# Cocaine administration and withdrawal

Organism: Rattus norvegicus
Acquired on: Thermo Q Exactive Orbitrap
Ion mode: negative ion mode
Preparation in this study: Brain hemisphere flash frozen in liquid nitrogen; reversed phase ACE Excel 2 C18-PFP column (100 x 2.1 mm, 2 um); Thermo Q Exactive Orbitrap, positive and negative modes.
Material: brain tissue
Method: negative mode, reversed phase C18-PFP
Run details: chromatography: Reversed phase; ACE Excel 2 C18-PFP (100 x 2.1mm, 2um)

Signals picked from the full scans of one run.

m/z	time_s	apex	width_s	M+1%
281.3	328	9.5e7	2	17
562.9	328	1.5e7	2	33
326.8	328	1.4e6	2	26
585.5	328	1.3e5	2	-
498.4	328	1.2e5	2	-
669.2	328	5.5e4	3	32
632.0	328	4.8e4	3	-
920.2	328	4.5e4	2	-
980.4	328	4.4e4	3	-
943.6	328	4.3e4	3	49
393.0	328	4.2e4	4	-
928.4	328	3.7e4	2	-
640.4	329	2.5e5	2	32
365.1	329	1.1e5	2	-
626.9	329	6.1e4	3	37
379.0	329	5.7e4	2	-
651.2	329	4.2e4	10	-
904.3	329	3.7e4	6	-
613.1	329	1.9e5	3	47
873.8	329	1.3e5	2	-
667.2	329	8.1e4	2	-
662.0	329	4.1e4	3	-
269.3	329	3.8e6	2	18
331.3	329	2.5e6	2	23
314.9	329	7.3e4	1	-
901.2	329	6.1e4	11	-
668.6	329	5.3e4	2	-
248.3	330	2.2e5	2	17
302.5	330	6.1e4	2	-
319.4	331	6.5e4	2	-
205.2	331	1.0e6	2	17
450.3	331	2.0e5	2	27
307.3	331	7.2e5	2	20
888.3	331	7.3e4	6	-
476.3	332	5.4e4	2	46
877.2	332	1.2e5	6	32
888.8	332	9.4e4	5	-
887.8	332	3.7e4	4	-
357.3	333	7.5e4	2	22
760.5	333	6.7e4	7	-
902.2	333	6.0e4	6	-
295.3	333	5.0e5	2	22
889.2	333	8.1e4	8	-
645.7	333	6.4e4	8	-
500.3	334	1.2e5	2	27
559.5	335	6.3e4	22	-
560.5	335	4.8e4	2	-
318.5	335	2.4e7	2	19
317.6	335	5.7e6	2	-
637.5	335	1.2e6	2	11
636.4	335	6.7e5	2	-
364.3	335	6.5e5	2	22
476.3	335	4.0e5	2	30
635.3	335	1.5e5	2	-
902.5	335	6.6e4	2	-
966.9	335	4.3e4	2	23
316.7	335	9.3e5	2	-
363.3	335	1.4e5	2	-
445.4	335	1.2e5	6	-
346.4	335	8.3e4	45	-
315.6	335	7.0e4	1	-
635.0	335	6.4e4	3	-
873.5	336	6.2e4	8	-
651.5	336	4.0e4	8	-
650.6	336	3.7e4	4	-
602.0	336	2.4e5	2	27
616.0	336	1.0e5	2	33
563.6	336	9.4e4	20	53
620.6	336	6.1e4	36	-
565.9	336	5.9e4	3	-
283.3	337	2.2e7	2	19
328.9	337	3.9e5	2	26
568.0	337	2.5e5	3	40
615.0	337	4.9e4	2	-
395.6	337	4.2e4	3	-
901.5	337	4.0e4	7	-
518.4	337	3.9e4	4	-
567.0	337	4.0e5	2	-
877.5	337	4.0e4	5	-
876.3	338	9.7e4	21	-
309.3	339	6.7e5	2	24
890.2	339	4.4e4	20	44
478.3	340	1.8e5	2	23
363.2	340	5.8e4	2	22
874.4	340	3.6e4	2	-
297.4	341	1.1e5	3	24
554.1	341	8.7e4	2	34
568.0	341	7.0e4	2	25
452.3	341	6.2e4	2	23
835.6	342	8.1e4	6	62
796.2	344	1.0e5	8	38
478.3	344	9.2e5	2	26
297.4	344	1.1e5	2	26
584.0	344	4.6e4	3	30
299.4	344	4.1e4	3	-
561.8	345	7.0e4	2	42
957.2	345	4.8e4	2	-
618.0	345	6.9e4	2	28
604.1	345	6.6e4	3	27
695.5	346	3.9e4	2	54
796.7	346	6.0e4	4	-
580.1	347	1.1e5	2	32
594.0	347	1.0e5	2	22
389.2	347	3.1e5	2	24
646.0	347	1.4e5	6	-
315.2	347	4.2e4	2	18
284.3	347	3.8e4	3	-
301.3	348	1.2e5	2	22
375.0	348	4.5e4	2	23
350.8	350	7.2e4	2	-
394.1	350	4.2e4	2	-
277.3	350	2.5e5	2	16
365.2	350	8.6e4	2	19
394.8	350	7.4e4	2	31
259.3	350	7.4e4	2	21
787.5	352	4.8e4	6	-
311.3	353	6.4e5	2	22
786.4	353	9.4e4	6	-
901.3	353	3.8e4	8	-
283.3	354	1.5e5	5	-
253.3	355	2.8e5	3	17
370.9	355	1.1e5	2	14
326.9	355	7.7e4	3	20
400.8	355	4.8e4	3	-
370.1	355	3.8e4	3	-
874.7	355	7.7e4	7	-
345.3	357	2.6e5	46	-
415.2	357	7.9e4	2	25
692.4	357	4.9e4	9	-
649.7	357	4.3e4	24	-
279.3	357	7.7e4	3	-
480.4	358	4.3e5	3	35
759.6	358	5.2e4	24	-
367.4	358	4.4e4	4	-
517.5	358	3.7e4	24	-
420.8	359	9.6e4	2	26
391.2	359	3.2e5	2	34
303.3	359	2.8e5	2	20
285.3	359	2.2e5	2	24
965.3	359	8.6e4	4	46
420.1	359	5.8e4	2	-
826.9	359	4.6e4	15	50
317.3	359	4.2e4	2	23
862.4	359	3.9e4	17	-
409.0	360	5.6e4	2	27
979.3	360	5.1e4	7	-
355.3	360	3.8e4	2	-
861.5	360	4.1e4	11	-
743.6	361	7.5e4	14	-
660.6	361	4.7e4	8	44
582.1	361	1.2e5	3	39
596.1	361	1.0e5	3	38
826.1	361	7.9e4	11	50
395.7	361	4.9e4	2	-
352.4	361	3.7e4	5	-
352.9	362	2.3e5	2	19
646.6	362	8.8e5	28	-
279.3	362	5.9e5	3	20
396.8	362	2.6e5	2	22
648.7	362	1.6e5	27	-
659.6	362	9.5e4	8	-
818.2	362	5.8e4	13	59
832.6	362	5.2e4	14	-
901.4	362	4.5e4	12	-
849.6	362	4.0e4	7	44
888.5	363	5.1e4	5	-
742.6	363	1.5e5	14	-
647.7	364	4.0e5	30	-
890.2	365	4.5e4	12	-
657.6	365	3.7e4	6	55
417.3	365	1.0e5	2	21
831.7	365	6.7e4	18	-
936.1	369	5.1e4	4	33
925.2	369	9.0e4	4	47
717.6	370	4.1e4	12	-
409.4	371	1.6e5	3	38
863.5	373	4.6e4	3	-
687.6	374	1.8e5	7	42
889.3	374	6.9e4	16	-
400.9	377	5.0e4	4	8
